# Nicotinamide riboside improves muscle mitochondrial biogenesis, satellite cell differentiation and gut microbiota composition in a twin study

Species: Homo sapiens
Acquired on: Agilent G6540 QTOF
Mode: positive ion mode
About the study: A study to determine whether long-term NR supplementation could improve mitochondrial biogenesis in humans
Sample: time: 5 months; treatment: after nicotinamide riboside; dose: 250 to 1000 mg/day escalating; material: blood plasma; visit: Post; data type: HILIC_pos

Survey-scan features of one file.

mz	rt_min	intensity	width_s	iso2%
469.390	6.62	4.7e2	9	-
425.366	6.62	4.2e2	23	-
365.101	6.62	4.1e2	6	-
316.083	6.62	4.0e2	5	-
142.097	6.63	7.4e2	11	-
153.137	6.63	5.4e2	3	-
244.190	6.64	1.2e3	21	-
227.175	6.65	7.2e2	16	-
90.935	6.65	6.0e2	10	-
168.078	6.65	5.5e2	4	-
312.325	6.65	5.3e2	15	-
272.231	6.65	5.2e2	5	-
211.086	6.65	3.9e2	7	-
369.997	6.65	3.7e2	6	-
239.149	6.66	6.2e2	10	-
157.133	6.66	5.1e2	11	-
223.216	6.66	3.9e2	8	-
199.129	6.67	6.5e2	7	-
365.105	6.67	6.4e2	7	-
137.071	6.67	4.8e2	20	-
104.070	6.68	1.5e3	27	-
419.998	6.68	5.5e2	19	-
237.232	6.69	5.2e2	15	-
488.955	6.69	5.2e2	12	-
679.510	6.70	4.6e2	20	-
308.295	6.71	7.0e2	22	-
322.284	6.71	6.2e2	9	-
145.076	6.71	5.7e2	7	-
210.162	6.71	5.0e2	8	-
439.382	6.71	4.8e2	6	-
162.123	6.71	3.7e2	7	-
284.297	6.72	8.6e2	7	-
123.085	6.73	1.2e3	21	-
384.347	6.73	1.2e3	18	-
436.341	6.73	1.0e3	15	-
195.185	6.73	4.5e2	25	-
563.093	6.74	8.5e2	2	-
189.087	6.74	8.2e2	4	-
261.046	6.74	4.7e2	4	-
644.493	6.74	4.2e2	52	-
229.199	6.74	4.1e2	14	-
746.959	6.74	4.1e2	13	-
262.137	6.74	4.0e2	2	-
585.074	6.75	7.7e2	2	-
565.569	6.75	4.9e2	4	-
381.343	6.75	3.9e2	12	-
390.976	6.76	5.1e2	6	-
139.050	6.76	4.5e2	17	-
199.131	6.77	5.5e2	5	-
203.064	6.77	4.8e2	7	-
198.158	6.77	4.6e2	8	-
181.133	6.77	3.9e2	15	-
311.314	6.78	5.0e2	27	-
156.112	6.78	4.4e2	9	-
182.962	6.78	4.3e2	26	-
316.322	6.79	5.5e2	20	-
124.039	6.79	5.4e2	15	-
413.268	6.79	4.6e2	16	-
377.324	6.79	4.6e2	3	-
325.206	6.79	4.3e2	7	-
242.220	6.79	3.7e2	4	-
469.393	6.80	6.4e2	7	-
348.022	6.80	6.1e2	6	-
279.160	6.80	3.8e2	4	-
276.196	6.81	1.1e3	2	-
428.337	6.81	6.6e2	15	-
157.060	6.81	6.1e2	5	-
185.056	6.81	5.8e2	3	-
428.382	6.81	4.9e2	15	-
208.133	6.82	6.1e2	29	-
158.156	6.82	5.2e2	7	-
282.278	6.82	3.8e2	12	-
675.673	6.83	4.9e2	27	-
226.178	6.83	4.2e2	3	-
205.081	6.84	5.9e2	9	-
111.091	6.84	3.8e2	4	-
439.384	6.85	9.2e2	10	-
615.486	6.85	5.3e2	12	-
123.055	6.85	4.9e2	18	-
341.897	6.85	4.7e2	4	-
172.956	6.85	4.4e2	7	-
421.999	6.85	4.3e2	15	-
311.187	6.85	4.0e2	4	-
483.404	6.85	3.8e2	4	-
272.233	6.86	6.0e2	24	-
175.144	6.87	2.2e3	3	-
394.165	6.87	8.1e2	27	-
409.369	6.87	6.3e2	9	-
225.129	6.87	5.3e2	5	-
336.314	6.88	4.5e2	4	-
429.402	6.88	3.7e2	4	-
124.039	6.89	4.8e2	17	-
312.362	6.89	4.4e2	14	-
497.423	6.89	4.0e2	9	-
541.450	6.89	3.9e2	28	-
308.294	6.90	7.0e2	16	-
468.966	6.90	5.4e2	5	-
453.399	6.90	4.5e2	16	-
530.788	6.92	1.8e3	7	-
227.175	6.92	8.5e2	19	-
266.223	6.92	6.5e2	6	-
225.133	6.92	5.9e2	6	-
237.232	6.94	5.1e2	25	-
103.050	6.94	4.8e2	24	-
348.018	6.94	4.5e2	9	-
210.160	6.94	4.4e2	4	-
134.045	6.95	4.9e2	5	-
243.207	6.95	4.2e2	9	-
336.322	6.96	7.1e2	10	-
199.128	6.96	7.1e2	12	-
333.299	6.96	4.5e2	4	-
239.149	6.97	6.2e2	10	-
565.564	6.97	4.8e2	13	-
502.085	6.98	1.0e3	4	-
200.041	6.99	1.1e3	5	-
225.130	6.99	7.7e2	4	-
365.065	6.99	7.7e2	3	-
157.132	6.99	5.2e2	10	-
83.060	6.99	5.0e2	4	-
256.002	6.99	4.8e2	4	-
679.511	6.99	4.2e2	9	-
229.200	6.99	4.0e2	4	-
524.070	7.00	7.9e2	4	-
111.055	7.00	7.5e2	7	-
158.963	7.01	4.3e2	17	-
483.408	7.02	7.1e2	27	-
226.183	7.02	5.5e2	7	-
171.149	7.02	5.3e2	4	-
394.167	7.03	7.1e2	8	-
196.145	7.03	3.9e2	12	-
377.326	7.04	5.4e2	7	-
145.076	7.04	5.1e2	9	-
226.159	7.05	7.8e2	28	-
137.070	7.05	3.9e2	24	-
136.112	7.06	8.9e2	12	-
378.321	7.06	5.2e2	23	-
416.147	7.06	4.0e2	10	-
193.145	7.07	5.0e2	5	-
172.956	7.08	4.6e2	14	-
147.078	7.09	4.6e2	5	-
513.420	7.10	3.9e2	23	-
223.992	7.11	4.4e2	5	-
184.985	7.12	1.1e3	7	-
199.130	7.12	6.0e2	11	-
156.113	7.12	5.5e2	4	-
428.335	7.12	4.4e2	8	-
381.336	7.12	4.2e2	4	-
186.979	7.13	6.6e2	11	-
130.097	7.14	8.0e2	4	-
325.201	7.14	5.8e2	7	-
197.101	7.15	2.2e3	4	-
116.071	7.15	8.6e2	3	-
316.320	7.16	5.9e2	14	-
279.160	7.16	4.6e2	4	-
658.508	7.16	4.3e2	13	-
468.389	7.17	9.7e2	15	-
227.176	7.17	7.7e2	7	-
165.112	7.17	5.7e2	7	-
114.055	7.17	5.5e2	10	-
111.055	7.17	4.3e2	17	-
557.448	7.17	3.9e2	6	-
182.985	7.18	1.1e3	14	-
336.321	7.18	6.0e2	8	-
363.311	7.18	3.9e2	7	-
413.268	7.19	5.1e2	6	-
112.039	7.19	4.5e2	14	-
149.024	7.20	6.5e2	6	-
243.289	7.20	5.0e2	16	-
195.184	7.20	5.0e2	7	-
145.076	7.20	4.9e2	13	-
282.280	7.20	4.6e2	10	-
234.999	7.20	4.4e2	4	-
425.366	7.20	4.4e2	7	-
205.082	7.20	4.0e2	5	-
145.984	7.21	5.8e2	20	-
239.147	7.21	5.0e2	13	-
198.158	7.21	4.1e2	7	-
193.142	7.23	9.0e2	16	-
395.356	7.23	7.2e2	7	-
242.221	7.23	4.1e2	5	-
679.507	7.23	3.8e2	18	-
125.986	7.24	7.3e2	14	-
227.173	7.24	7.0e2	15	-
147.076	7.24	5.2e2	4	-
279.160	7.24	5.2e2	7	-
707.490	7.25	5.3e2	49	-
469.391	7.25	4.0e2	18	-
384.345	7.26	6.9e2	6	-
565.567	7.26	5.3e2	8	-
409.371	7.26	3.8e2	12	-
170.092	7.27	9.1e2	5	-
394.165	7.27	9.0e2	13	-
90.935	7.28	5.3e2	11	-
571.458	7.28	4.9e2	14	-
493.121	7.29	5.8e2	2	-
428.381	7.29	4.4e2	5	-
129.102	7.30	1.2e3	4	-
308.294	7.30	6.4e2	16	-
123.055	7.30	5.2e2	10	-
358.368	7.30	4.4e2	7	-
211.087	7.30	4.0e2	10	-
244.190	7.32	8.0e2	10	-
368.997	7.33	5.0e2	6	-
193.144	7.34	5.1e2	9	-
115.086	7.35	1.4e3	4	-
212.144	7.35	7.3e2	23	-
70.065	7.35	7.0e2	2	-
708.508	7.35	5.7e2	18	-
584.473	7.35	5.2e2	42	-
114.055	7.35	5.0e2	14	-
112.038	7.35	5.0e2	6	-
237.232	7.36	6.9e2	3	-
64.016	7.38	1.2e3	23	-
322.286	7.38	6.1e2	7	-
182.985	7.39	2.0e3	13	-
243.286	7.39	8.0e2	3	-
203.061	7.39	5.9e2	6	-
208.134	7.39	5.6e2	13	-
234.957	7.40	4.3e2	6	-
358.091	7.40	3.8e2	6	-
131.929	7.41	4.7e2	12	-
141.959	7.42	1.2e3	13	-
172.956	7.42	9.3e2	10	-
565.565	7.43	5.0e2	5	-
675.675	7.43	4.5e2	13	-
453.398	7.43	4.3e2	11	-
157.133	7.43	4.2e2	19	-
251.186	7.43	4.2e2	7	-
111.055	7.45	8.1e2	6	-
364.341	7.45	7.9e2	16	-
239.148	7.45	6.4e2	7	-
212.141	7.45	4.7e2	6	-
266.224	7.45	4.0e2	4	-
167.013	7.46	8.9e2	7	-
425.367	7.46	5.1e2	15	-
289.293	7.46	4.2e2	7	-
363.312	7.46	4.1e2	4	-
628.496	7.46	3.8e2	7	-
336.323	7.47	7.4e2	31	-
340.351	7.47	3.7e2	6	-
276.197	7.49	7.6e2	7	-
213.197	7.49	4.3e2	8	-
384.400	7.50	6.3e2	4	-
644.492	7.50	4.0e2	12	-
181.134	7.50	3.8e2	9	-
125.986	7.51	6.8e2	9	-
140.962	7.51	5.9e2	8	-
311.312	7.51	4.3e2	9	-
257.223	7.51	3.9e2	8	-
398.373	7.51	3.8e2	9	-
413.267	7.52	8.6e2	4	-
59.060	7.52	5.5e2	3	-
227.175	7.53	9.7e2	23	-
193.142	7.53	7.2e2	16	-
226.181	7.53	7.0e2	16	-
195.186	7.53	6.7e2	6	-
208.133	7.53	6.1e2	7	-
114.065	7.53	5.7e2	6	-
437.345	7.53	5.3e2	27	-
312.362	7.53	4.2e2	10	-
439.380	7.54	6.0e2	27	-
229.198	7.54	5.7e2	13	-
123.055	7.54	5.5e2	6	-
357.011	7.55	1.3e3	2	-
355.011	7.56	1.5e3	3	-
359.006	7.56	7.6e2	3	-
325.200	7.56	4.9e2	17	-
395.357	7.57	5.1e2	11	-
308.292	7.57	5.0e2	4	-
307.006	7.59	4.7e2	4	-
279.160	7.59	4.0e2	4	-
198.158	7.59	3.7e2	7	-
239.016	7.60	9.9e2	4	-
307.002	7.60	4.1e2	5	-
110.009	7.61	2.1e3	6	-
223.989	7.61	1.0e3	4	-
136.111	7.61	9.9e2	6	-
112.006	7.61	7.8e2	4	-
103.050	7.61	4.7e2	10	-
350.016	7.62	1.2e3	4	-
197.990	7.62	5.8e2	4	-
90.935	7.62	4.5e2	18	-
182.961	7.62	4.4e2	7	-
285.298	7.62	4.0e2	9	-
422.345	7.62	3.7e2	8	-
241.013	7.63	4.1e2	3	-
199.130	7.64	5.3e2	4	-
244.192	7.65	9.6e2	32	-
308.294	7.65	6.3e2	5	-
157.170	7.65	4.9e2	27	-
203.006	7.65	3.8e2	12	-
364.342	7.66	6.3e2	16	-
437.349	7.66	5.6e2	7	-
210.160	7.66	4.7e2	7	-
239.080	7.67	3.9e2	10	-
370.998	7.68	2.1e3	3	-
123.085	7.68	1.0e3	8	-
208.133	7.68	6.0e2	5	-
111.055	7.68	5.4e2	8	-
272.235	7.68	3.9e2	6	-
156.076	7.69	5.4e2	19	-
353.011	7.69	5.1e2	3	-
395.356	7.69	4.6e2	7	-
280.239	7.69	3.7e2	5	-
372.995	7.70	6.7e2	4	-
195.185	7.70	6.0e2	10	-
312.362	7.71	5.0e2	5	-
184.986	7.71	4.7e2	12	-
439.385	7.72	4.0e2	4	-
428.339	7.73	5.2e2	7	-
322.285	7.73	4.9e2	4	-
413.266	7.73	4.8e2	15	-
147.984	7.73	4.2e2	6	-
709.507	7.73	3.9e2	4	-
393.291	7.73	3.9e2	13	-
203.063	7.74	4.1e2	2	-
199.142	7.74	3.7e2	7	-
358.369	7.76	4.7e2	5	-
237.231	7.76	4.7e2	6	-
571.462	7.76	4.6e2	15	-
105.954	7.77	1.5e3	11	-
272.230	7.77	4.4e2	6	-
226.183	7.77	3.8e2	4	-
408.368	7.78	9.5e2	10	-
279.160	7.78	5.9e2	20	-
111.091	7.78	4.6e2	5	-
162.126	7.78	4.6e2	13	-
276.196	7.79	8.0e2	18	-
141.958	7.80	8.1e2	4	-
437.345	7.80	7.0e2	13	-
225.131	7.80	6.5e2	17	-
243.287	7.80	6.2e2	9	-
172.957	7.80	6.1e2	11	-
272.233	7.80	6.1e2	10	-
658.509	7.80	5.4e2	13	-
234.999	7.80	4.1e2	11	-
263.086	7.80	4.0e2	6	-
124.039	7.82	5.6e2	11	-
211.143	7.82	4.4e2	7	-
679.510	7.82	4.1e2	12	-
167.014	7.83	5.3e2	5	-
308.292	7.83	4.5e2	5	-
225.134	7.83	4.0e2	5	-
123.054	7.83	3.8e2	13	-
384.403	7.84	5.5e2	4	-
199.129	7.84	5.3e2	7	-
378.322	7.84	4.6e2	10	-
195.183	7.85	4.0e2	6	-
537.535	7.86	8.3e2	70	-
336.318	7.86	5.0e2	6	-
239.148	7.87	5.0e2	6	-
333.298	7.87	3.9e2	10	-
212.145	7.88	6.5e2	24	-
358.090	7.88	4.9e2	6	-
139.050	7.89	5.3e2	27	-
225.130	7.89	4.3e2	4	-
364.340	7.90	5.8e2	20	-
409.369	7.90	5.0e2	8	-
398.372	7.91	4.7e2	10	-
266.223	7.92	4.8e2	6	-
114.054	7.92	3.8e2	9	-
325.202	7.93	4.5e2	16	-
308.916	7.94	9.7e2	6	-
145.985	7.94	5.7e2	42	-
284.914	7.94	5.2e2	2	-
137.982	7.94	5.0e2	2	-
257.220	7.94	4.1e2	13	-
382.880	7.95	1.9e3	2	-
142.939	7.95	1.4e3	7	-
502.830	7.95	1.1e3	2	-
675.675	7.95	7.4e2	9	-
424.362	7.95	7.4e2	9	-
381.876	7.95	6.5e2	3	-
350.932	7.95	6.1e2	2	-
276.962	7.95	4.9e2	5	-
470.880	7.95	4.8e2	2	-
90.935	7.96	5.3e2	11	-
111.056	7.96	5.1e2	7	-
377.324	7.96	4.3e2	8	-
386.831	7.96	4.1e2	4	-
395.357	7.96	4.0e2	18	-
225.132	7.97	7.2e2	11	-
483.408	7.97	7.1e2	18	-
308.293	7.97	6.0e2	16	-
202.997	7.97	5.8e2	7	-
276.966	7.97	4.9e2	5	-
234.947	7.98	7.0e2	10	-
146.080	7.98	4.6e2	8	-
114.091	7.98	4.0e2	16	-
193.143	7.99	6.7e2	17	-
313.871	7.99	4.5e2	8	-
199.130	8.00	7.4e2	11	-
364.345	8.00	4.9e2	5	-
311.313	8.00	4.4e2	16	-
346.008	8.00	4.1e2	10	-
316.319	8.02	5.5e2	7	-
157.134	8.02	5.5e2	15	-
165.111	8.04	6.2e2	6	-
181.133	8.04	5.0e2	5	-
340.351	8.04	3.9e2	13	-
